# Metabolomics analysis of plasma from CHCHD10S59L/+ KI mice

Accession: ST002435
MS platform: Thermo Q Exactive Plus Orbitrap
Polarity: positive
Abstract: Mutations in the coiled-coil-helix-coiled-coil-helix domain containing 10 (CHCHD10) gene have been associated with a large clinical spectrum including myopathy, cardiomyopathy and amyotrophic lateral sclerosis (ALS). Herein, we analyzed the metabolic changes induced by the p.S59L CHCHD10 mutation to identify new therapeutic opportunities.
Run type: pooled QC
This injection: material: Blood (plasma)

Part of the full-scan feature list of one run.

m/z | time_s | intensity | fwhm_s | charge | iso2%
86.061 | 5 | 5.5e5 | 2 | - | -
124.087 | 6 | 5.7e5 | 8 | - | -
61.041 | 7 | 5.1e5 | 9 | - | -
112.076 | 13 | 5.6e5 | 10 | - | -
86.061 | 13 | 5.7e5 | 10 | - | -
124.087 | 15 | 5.6e5 | 9 | - | -
112.076 | 17 | 5.3e5 | 4 | - | -
112.076 | 19 | 5.5e5 | 2 | - | -
61.041 | 19 | 5.4e5 | 12 | - | -
124.087 | 20 | 5.5e5 | 3 | - | -
112.076 | 20 | 5.5e5 | 3 | - | -
86.061 | 23 | 5.4e5 | 6 | 1 | -
112.076 | 26 | 5.8e5 | 5 | - | -
61.041 | 26 | 5.1e5 | 5 | - | -
86.061 | 27 | 5.8e5 | 16 | - | -
124.087 | 27 | 5.6e5 | 6 | - | -
112.076 | 28 | 5.3e5 | 2 | - | -
61.041 | 29 | 5.3e5 | 2 | - | -
111.092 | 29 | 7.1e5 | 15 | - | -
124.087 | 29 | 5.5e5 | 15 | - | -
139.123 | 30 | 1.2e6 | 13 | 1 | -
112.076 | 30 | 5.6e5 | 3 | - | -
61.041 | 31 | 5.1e5 | 3 | - | -
61.041 | 37 | 4.9e5 | 5 | - | -
86.061 | 41 | 5.4e5 | 4 | - | -
124.087 | 44 | 5.2e5 | 2 | - | -
86.061 | 47 | 5.9e5 | 5 | - | -
112.076 | 48 | 6.0e5 | 23 | 1 | -
124.087 | 48 | 5.4e5 | 5 | - | -
139.988 | 51 | 7.0e5 | 28 | - | -
124.087 | 52 | 5.2e5 | 4 | - | -
86.061 | 54 | 5.7e5 | 13 | - | -
124.087 | 55 | 5.1e5 | 13 | - | -
668.076 | 58 | 2.4e6 | 4 | - | -
808.234 | 58 | 2.3e6 | 3 | 1 | 18
738.155 | 58 | 1.8e6 | 4 | 1 | 15
669.079 | 59 | 1.0e6 | 4 | - | -
112.076 | 60 | 5.4e5 | 6 | - | -
255.066 | 62 | 1.5e6 | 4 | 1 | -
285.077 | 62 | 6.9e5 | 3 | 1 | -
134.060 | 64 | 2.7e6 | 3 | 1 | -
335.023 | 64 | 6.7e5 | 4 | 1 | -
790.658 | 66 | 5.4e5 | 3 | 1 | -
766.658 | 66 | 6.3e5 | 3 | 1 | -
780.638 | 66 | 5.1e5 | 3 | - | -
740.549 | 66 | 1.4e6 | 3 | 1 | -
279.196 | 66 | 1.3e6 | 4 | - | -
764.643 | 66 | 7.7e5 | 2 | 1 | -
794.617 | 66 | 5.9e5 | 3 | 1 | -
820.633 | 66 | 5.5e5 | 3 | 1 | -
319.228 | 67 | 3.2e6 | 3 | 1 | -
663.573 | 67 | 3.1e6 | 3 | 1 | 13
736.590 | 67 | 2.6e6 | 3 | 1 | -
693.548 | 67 | 2.2e6 | 3 | 1 | -
679.569 | 67 | 1.3e6 | 4 | 1 | 19
319.285 | 67 | 7.4e5 | 4 | - | -
336.312 | 67 | 7.1e5 | 4 | - | -
575.506 | 67 | 5.3e5 | 4 | 1 | -
343.228 | 67 | 5.3e5 | 3 | - | -
766.562 | 67 | 5.2e5 | 3 | 1 | -
259.243 | 67 | 5.1e5 | 4 | - | -
768.580 | 67 | 3.2e6 | 4 | 1 | -
677.553 | 67 | 2.2e6 | 3 | 1 | -
714.606 | 67 | 1.1e6 | 4 | 1 | -
712.592 | 67 | 1.1e6 | 4 | 1 | -
701.553 | 67 | 9.1e5 | 4 | 1 | -
687.574 | 67 | 8.9e5 | 3 | 1 | -
219.175 | 67 | 8.5e5 | 7 | - | -
695.561 | 67 | 7.9e5 | 3 | - | -
722.610 | 67 | 7.6e5 | 3 | 1 | -
128.063 | 67 | 7.1e5 | 7 | - | -
703.568 | 67 | 7.0e5 | 4 | - | -
577.521 | 67 | 6.8e5 | 3 | 1 | -
685.560 | 67 | 5.7e5 | 2 | 1 | -
634.543 | 67 | 4.8e5 | 3 | - | -
663.456 | 67 | 2.8e6 | 3 | 1 | -
754.601 | 67 | 2.7e6 | 3 | - | -
738.605 | 67 | 1.8e6 | 3 | 1 | 20
615.370 | 67 | 1.8e6 | 3 | 1 | -
632.397 | 67 | 1.4e6 | 3 | 1 | -
243.211 | 67 | 1.1e6 | 6 | 1 | -
753.589 | 67 | 8.8e5 | 4 | - | -
733.543 | 67 | 8.8e5 | 4 | 1 | -
261.186 | 67 | 7.7e5 | 4 | - | -
257.227 | 67 | 7.1e5 | 5 | - | -
666.533 | 67 | 6.8e5 | 4 | 1 | -
205.123 | 67 | 5.9e5 | 6 | - | -
219.211 | 67 | 5.6e5 | 6 | - | -
605.480 | 67 | 5.2e5 | 4 | - | -
215.180 | 67 | 5.2e5 | 6 | - | -
636.558 | 67 | 5.0e5 | 3 | 1 | -
784.575 | 67 | 9.6e5 | 3 | - | -
640.517 | 67 | 6.2e5 | 3 | 1 | -
661.558 | 67 | 5.4e5 | 4 | - | -
648.392 | 68 | 6.3e5 | 3 | 1 | -
717.548 | 68 | 5.7e5 | 4 | 1 | -
607.496 | 68 | 4.9e5 | 3 | 1 | -
297.186 | 68 | 4.8e5 | 4 | - | -
315.196 | 68 | 2.1e6 | 9 | 1 | -
719.563 | 68 | 1.8e6 | 3 | 1 | 27
752.584 | 68 | 1.5e6 | 4 | - | -
621.312 | 68 | 1.4e6 | 3 | 1 | -
755.604 | 68 | 1.4e6 | 3 | 1 | -
770.594 | 68 | 1.0e6 | 4 | 1 | -
638.339 | 68 | 9.1e5 | 3 | 1 | -
680.482 | 68 | 6.6e5 | 3 | 1 | -
339.290 | 68 | 6.0e5 | 5 | - | -
786.591 | 68 | 5.6e5 | 5 | 1 | -
735.556 | 68 | 5.6e5 | 4 | - | -
668.548 | 68 | 5.0e5 | 3 | - | -
682.366 | 68 | 1.4e6 | 3 | 1 | -
419.317 | 68 | 1.2e6 | 3 | 1 | -
365.197 | 68 | 1.1e6 | 5 | 1 | -
778.598 | 68 | 7.6e5 | 3 | - | -
371.102 | 68 | 6.6e5 | 3 | - | -
336.226 | 68 | 6.2e5 | 7 | - | -
363.182 | 68 | 5.4e5 | 4 | - | -
229.196 | 68 | 4.9e5 | 4 | - | -
472.335 | 68 | 2.6e6 | 2 | 1 | 26
349.202 | 68 | 2.1e6 | 13 | 1 | -
347.186 | 68 | 1.3e6 | 4 | 1 | -
544.365 | 68 | 1.2e6 | 3 | 1 | -
353.233 | 68 | 8.5e5 | 6 | - | -
527.338 | 69 | 3.0e6 | 3 | 1 | -
431.180 | 69 | 1.7e6 | 3 | 1 | -
391.285 | 69 | 1.4e6 | 3 | 1 | -
460.296 | 69 | 1.3e6 | 3 | 1 | -
484.307 | 69 | 1.2e6 | 3 | - | -
380.338 | 69 | 1.2e6 | 3 | 1 | -
530.314 | 69 | 7.7e5 | 3 | - | -
363.312 | 69 | 6.7e5 | 3 | - | -
461.400 | 69 | 5.1e5 | 2 | - | -
513.287 | 69 | 6.6e5 | 3 | - | -
172.116 | 70 | 1.2e6 | 3 | - | -
367.213 | 70 | 7.8e5 | 6 | - | -
463.379 | 70 | 5.9e5 | 3 | - | -
395.244 | 70 | 5.9e5 | 3 | - | -
430.289 | 70 | 5.6e5 | 2 | - | -
129.070 | 70 | 9.5e5 | 9 | - | -
143.086 | 70 | 6.3e5 | 6 | - | -
141.070 | 70 | 5.2e5 | 6 | - | -
127.076 | 70 | 2.6e6 | 4 | - | -
385.348 | 70 | 1.5e6 | 8 | - | -
169.086 | 70 | 1.5e6 | 5 | - | -
103.055 | 70 | 1.1e6 | 3 | - | -
104.063 | 70 | 1.1e6 | 3 | - | -
223.170 | 70 | 9.3e5 | 6 | - | -
129.091 | 70 | 8.8e5 | 3 | - | -
326.233 | 70 | 8.4e5 | 3 | - | -
187.097 | 70 | 8.1e5 | 3 | - | -
379.249 | 70 | 7.0e5 | 5 | - | -
249.113 | 70 | 5.5e5 | 3 | - | -
255.175 | 70 | 5.2e5 | 1 | - | -
229.123 | 70 | 5.1e5 | 3 | - | -
85.029 | 70 | 4.9e5 | 2 | - | -
270.171 | 71 | 3.7e6 | 2 | 1 | -
424.365 | 71 | 2.1e6 | 2 | 1 | -
252.160 | 71 | 2.1e6 | 2 | - | -
445.369 | 71 | 2.0e6 | 5 | 1 | -
507.273 | 71 | 1.6e6 | 6 | 1 | -
516.334 | 71 | 1.5e6 | 2 | 1 | -
478.463 | 71 | 1.5e6 | 2 | 1 | -
165.091 | 71 | 1.4e6 | 7 | - | -
235.133 | 71 | 1.3e6 | 3 | - | -
238.144 | 71 | 1.2e6 | 2 | - | -
333.171 | 71 | 1.2e6 | 3 | - | -
187.112 | 71 | 7.2e5 | 4 | - | -
251.238 | 71 | 6.7e5 | 2 | - | -
199.112 | 71 | 6.6e5 | 2 | - | -
203.107 | 71 | 5.9e5 | 4 | - | -
483.276 | 71 | 3.6e6 | 4 | 1 | -
368.390 | 71 | 1.9e6 | 3 | - | -
638.517 | 71 | 1.5e6 | 2 | - | -
384.238 | 71 | 1.5e6 | 3 | - | -
217.123 | 71 | 1.4e6 | 3 | - | -
399.327 | 71 | 9.8e5 | 5 | - | -
259.206 | 71 | 9.1e5 | 2 | - | -
221.118 | 71 | 8.7e5 | 4 | - | -
624.501 | 71 | 8.0e5 | 2 | - | -
508.109 | 71 | 7.9e5 | 1 | - | -
452.396 | 71 | 7.6e5 | 3 | - | -
157.123 | 71 | 6.6e5 | 3 | - | -
415.322 | 71 | 4.9e5 | 2 | - | -
325.238 | 71 | 2.7e6 | 2 | 1 | 52
366.374 | 71 | 2.5e6 | 2 | - | -
422.401 | 71 | 1.9e6 | 3 | 1 | -
354.374 | 71 | 1.8e6 | 2 | 1 | -
256.155 | 71 | 1.5e6 | 5 | - | -
251.201 | 71 | 1.2e6 | 3 | - | -
454.390 | 71 | 1.1e6 | 3 | - | -
163.076 | 71 | 1.1e6 | 3 | - | -
321.243 | 71 | 9.9e5 | 2 | - | -
343.228 | 71 | 9.6e5 | 2 | - | -
237.185 | 71 | 8.4e5 | 3 | - | -
305.248 | 71 | 8.3e5 | 2 | - | -
354.264 | 71 | 8.1e5 | 2 | - | -
221.154 | 71 | 8.1e5 | 3 | - | -
99.045 | 71 | 7.5e5 | 2 | - | -
301.181 | 71 | 7.2e5 | 2 | - | -
203.180 | 71 | 6.5e5 | 8 | - | -
276.205 | 71 | 5.8e5 | 2 | - | -
263.201 | 71 | 5.6e5 | 3 | - | -
396.421 | 71 | 5.3e5 | 2 | - | -
340.358 | 71 | 3.3e6 | 2 | 1 | -
131.086 | 71 | 3.0e6 | 6 | - | -
116.053 | 71 | 2.7e6 | 3 | - | -
301.217 | 71 | 2.6e6 | 3 | 1 | -
307.227 | 71 | 2.3e6 | 3 | 1 | -
499.270 | 71 | 2.2e6 | 3 | 1 | -
207.138 | 71 | 1.5e6 | 3 | - | -
272.223 | 71 | 1.5e6 | 3 | - | -
171.117 | 71 | 1.1e6 | 4 | - | -
675.679 | 71 | 1.1e6 | 1 | - | -
464.302 | 71 | 1.0e6 | 2 | - | -
69.070 | 71 | 9.9e5 | 6 | - | -
235.170 | 71 | 9.6e5 | 2 | - | -
325.217 | 71 | 8.2e5 | 2 | - | -
289.217 | 71 | 7.9e5 | 2 | - | -
450.432 | 71 | 7.4e5 | 2 | - | -
88.022 | 71 | 7.1e5 | 2 | - | -
326.342 | 71 | 6.5e5 | 2 | - | -
297.059 | 71 | 6.2e5 | 2 | - | -
201.164 | 71 | 6.0e5 | 6 | - | -
399.195 | 71 | 5.8e5 | 2 | - | -
352.358 | 71 | 4.8e5 | 1 | - | -
214.181 | 72 | 3.0e6 | 3 | - | -
254.212 | 72 | 2.6e6 | 3 | - | -
321.316 | 72 | 2.3e6 | 3 | - | -
227.165 | 72 | 1.9e6 | 3 | - | -
242.176 | 72 | 1.8e6 | 3 | - | -
413.244 | 72 | 1.8e6 | 3 | 1 | -
224.165 | 72 | 1.7e6 | 3 | - | -
408.385 | 72 | 1.4e6 | 3 | - | -
141.091 | 72 | 1.3e6 | 4 | - | -
206.154 | 72 | 1.2e6 | 2 | - | -
83.086 | 72 | 1.1e6 | 2 | - | -
359.223 | 72 | 9.9e5 | 4 | - | -
161.096 | 72 | 7.1e5 | 4 | - | -
236.201 | 72 | 4.9e5 | 1 | - | -
421.319 | 72 | 2.6e6 | 3 | 1 | -
256.228 | 72 | 2.1e6 | 3 | - | -
245.175 | 72 | 2.0e6 | 2 | - | -
380.353 | 72 | 1.4e6 | 3 | - | -
250.144 | 72 | 1.1e6 | 3 | - | -
431.384 | 72 | 9.1e5 | 3 | - | -
269.211 | 72 | 8.9e5 | 3 | - | -
111.045 | 72 | 6.5e5 | 3 | - | -
399.148 | 72 | 6.1e5 | 2 | - | -
197.154 | 72 | 5.5e5 | 2 | - | -
751.515 | 72 | 5.4e5 | 1 | - | -
219.138 | 72 | 5.4e5 | 3 | - | -
330.265 | 72 | 3.4e6 | 3 | 1 | -
317.212 | 72 | 3.0e6 | 5 | - | -
369.183 | 72 | 1.3e6 | 2 | - | -
83.050 | 72 | 1.0e6 | 9 | - | -
112.076 | 72 | 8.9e5 | 8 | - | -
59.037 | 72 | 8.9e5 | 4 | - | -
425.383 | 72 | 8.8e5 | 2 | - | -
335.223 | 72 | 3.1e6 | 9 | - | -
566.572 | 72 | 3.0e6 | 2 | - | -
368.317 | 72 | 2.7e6 | 4 | - | -
298.311 | 72 | 2.6e6 | 3 | - | -
313.330 | 72 | 2.5e6 | 3 | - | -
518.313 | 72 | 2.3e6 | 4 | 1 | -
406.369 | 72 | 1.7e6 | 3 | 1 | -
72.045 | 72 | 1.4e6 | 1 | - | -
520.510 | 72 | 1.4e6 | 3 | - | -
85.065 | 72 | 1.3e6 | 5 | - | -
249.170 | 72 | 1.3e6 | 4 | - | -
341.212 | 72 | 1.2e6 | 5 | - | -
366.228 | 72 | 1.1e6 | 2 | - | -
86.061 | 72 | 1.0e6 | 2 | - | -
180.175 | 72 | 9.6e5 | 3 | - | -
225.149 | 72 | 8.4e5 | 3 | - | -
217.159 | 72 | 6.0e5 | 4 | - | -
382.205 | 73 | 2.7e6 | 3 | - | -
99.081 | 73 | 1.1e6 | 3 | - | -
407.303 | 73 | 9.6e5 | 2 | - | -
325.202 | 73 | 7.2e5 | 3 | - | -
424.380 | 73 | 2.8e6 | 3 | - | -
238.100 | 73 | 2.6e6 | 4 | - | -
115.055 | 73 | 2.1e6 | 10 | - | -
368.244 | 73 | 1.7e6 | 3 | - | -
447.275 | 73 | 1.7e6 | 3 | - | -
59.037 | 73 | 1.7e6 | 3 | - | -
307.191 | 73 | 1.6e6 | 3 | - | -
80.050 | 73 | 1.2e6 | 4 | - | -
667.600 | 73 | 1.1e6 | 1 | - | -
408.309 | 73 | 1.1e6 | 1 | - | -
366.338 | 73 | 1.0e6 | 2 | - | -
356.317 | 73 | 1.0e6 | 3 | - | -
296.295 | 73 | 9.4e5 | 2 | - | -
180.139 | 73 | 9.3e5 | 2 | - | -
334.312 | 73 | 9.3e5 | 2 | - | -
223.206 | 73 | 8.4e5 | 2 | - | -
227.212 | 73 | 8.0e5 | 3 | - | -
193.123 | 73 | 3.6e6 | 4 | - | -
79.055 | 73 | 3.2e6 | 3 | - | -
100.076 | 73 | 2.0e6 | 4 | - | -
335.295 | 73 | 1.9e6 | 3 | - | -
71.086 | 73 | 1.5e6 | 5 | - | -
715.585 | 73 | 1.5e6 | 2 | - | -
373.202 | 73 | 1.5e6 | 5 | - | -
468.391 | 73 | 1.3e6 | 3 | - | -
325.322 | 73 | 1.2e6 | 3 | - | -
110.097 | 73 | 1.0e6 | 3 | - | -
211.133 | 73 | 9.0e5 | 5 | - | -
368.353 | 73 | 8.3e5 | 3 | - | -
195.175 | 73 | 7.8e5 | 3 | - | -
593.599 | 73 | 7.8e5 | 2 | - | -
211.145 | 73 | 6.8e5 | 2 | - | -
240.233 | 74 | 2.7e6 | 3 | - | -
216.160 | 74 | 2.6e6 | 3 | - | -
192.139 | 74 | 2.6e6 | 3 | - | -
375.323 | 74 | 2.3e6 | 3 | - | -
97.065 | 74 | 2.2e6 | 4 | - | -
370.333 | 74 | 2.2e6 | 3 | - | -
353.270 | 74 | 1.6e6 | 3 | - | -
436.271 | 74 | 1.5e6 | 4 | - | -
289.180 | 74 | 9.6e5 | 3 | - | -
396.348 | 74 | 8.6e5 | 3 | - | -
71.085 | 74 | 8.4e5 | 6 | - | -
281.906 | 74 | 8.1e5 | 1 | - | -
132.081 | 74 | 8.0e5 | 3 | - | -
140.107 | 74 | 7.3e5 | 2 | - | -
136.121 | 74 | 7.1e5 | 3 | - | -
297.290 | 74 | 3.5e6 | 3 | - | -
127.112 | 74 | 3.2e6 | 3 | - | -
69.071 | 74 | 3.0e6 | 4 | - | -
432.193 | 74 | 2.7e6 | 3 | 1 | -
237.149 | 74 | 2.6e6 | 4 | - | -
128.107 | 74 | 2.5e6 | 3 | - | -
432.239 | 74 | 2.0e6 | 2 | - | -
716.452 | 74 | 1.8e6 | 1 | - | -
609.522 | 74 | 1.8e6 | 3 | - | -
160.134 | 74 | 1.7e6 | 4 | - | -
255.160 | 74 | 1.7e6 | 3 | - | -
511.521 | 74 | 1.7e6 | 2 | - | -
86.061 | 74 | 1.5e6 | 4 | - | -
71.050 | 74 | 1.5e6 | 2 | - | -
355.341 | 74 | 1.4e6 | 3 | - | -
177.164 | 74 | 1.4e6 | 7 | - | -
211.157 | 74 | 1.2e6 | 3 | - | -
184.134 | 74 | 1.1e6 | 2 | - | -
151.076 | 74 | 1.1e6 | 8 | - | -
348.291 | 74 | 1.0e6 | 3 | - | -
121.065 | 74 | 1.0e6 | 14 | - | -
238.217 | 74 | 9.3e5 | 3 | - | -
353.251 | 74 | 8.9e5 | 2 | - | -
207.175 | 74 | 7.8e5 | 7 | - | -
209.191 | 74 | 7.7e5 | 2 | - | -
231.160 | 74 | 7.3e5 | 3 | - | -
70.695 | 74 | 5.9e5 | 2 | - | -
451.391 | 74 | 5.8e5 | 1 | - | -
366.301 | 74 | 3.6e6 | 3 | 1 | -
326.306 | 74 | 2.5e6 | 3 | - | -
270.280 | 74 | 2.3e6 | 3 | - | -
143.107 | 74 | 2.0e6 | 2 | - | -
167.143 | 74 | 1.4e6 | 4 | - | -
535.521 | 74 | 1.1e6 | 2 | - | -
189.164 | 74 | 1.0e6 | 6 | - | -
468.370 | 74 | 9.9e5 | 2 | - | -
438.359 | 74 | 9.3e5 | 4 | - | -
282.898 | 74 | 6.8e5 | 2 | - | -
158.118 | 74 | 3.6e6 | 3 | - | -
310.275 | 74 | 2.8e6 | 3 | - | -
350.328 | 74 | 2.3e6 | 2 | - | -
309.207 | 74 | 2.2e6 | 5 | - | -
108.089 | 74 | 1.6e6 | 4 | - | -
357.207 | 74 | 1.5e6 | 6 | - | -
165.164 | 74 | 1.4e6 | 8 | - | -
224.201 | 74 | 1.3e6 | 6 | - | -
322.275 | 74 | 1.2e6 | 3 | - | -
60.045 | 74 | 1.2e6 | 3 | - | -
369.265 | 74 | 1.0e6 | 4 | - | -
111.117 | 74 | 8.5e5 | 6 | - | -
99.045 | 74 | 5.8e5 | 2 | - | -
333.301 | 75 | 2.5e6 | 3 | - | -
367.249 | 75 | 2.5e6 | 2 | - | -
141.128 | 75 | 2.0e6 | 4 | - | -
351.254 | 75 | 1.8e6 | 5 | - | -
328.286 | 75 | 1.1e6 | 3 | - | -
400.234 | 75 | 1.0e6 | 6 | - | -
431.317 | 75 | 8.3e5 | 2 | - | -
370.260 | 75 | 7.4e5 | 9 | - | -
65.039 | 75 | 7.4e5 | 3 | - | -
433.162 | 75 | 6.8e5 | 4 | - | -
320.257 | 75 | 2.7e6 | 3 | - | -
253.253 | 75 | 2.2e6 | 3 | - | -
343.333 | 75 | 1.6e6 | 4 | - | -
308.296 | 75 | 1.5e6 | 4 | - | -
331.191 | 75 | 1.4e6 | 13 | - | -
225.197 | 75 | 1.4e6 | 3 | - | -
269.129 | 75 | 1.3e6 | 3 | - | -
408.239 | 75 | 1.2e6 | 6 | - | -
72.285 | 75 | 1.2e6 | 2 | - | -
367.213 | 75 | 1.2e6 | 7 | - | -
375.218 | 75 | 1.1e6 | 8 | - | -
487.311 | 75 | 9.7e5 | 3 | - | -
249.149 | 75 | 9.1e5 | 6 | - | -
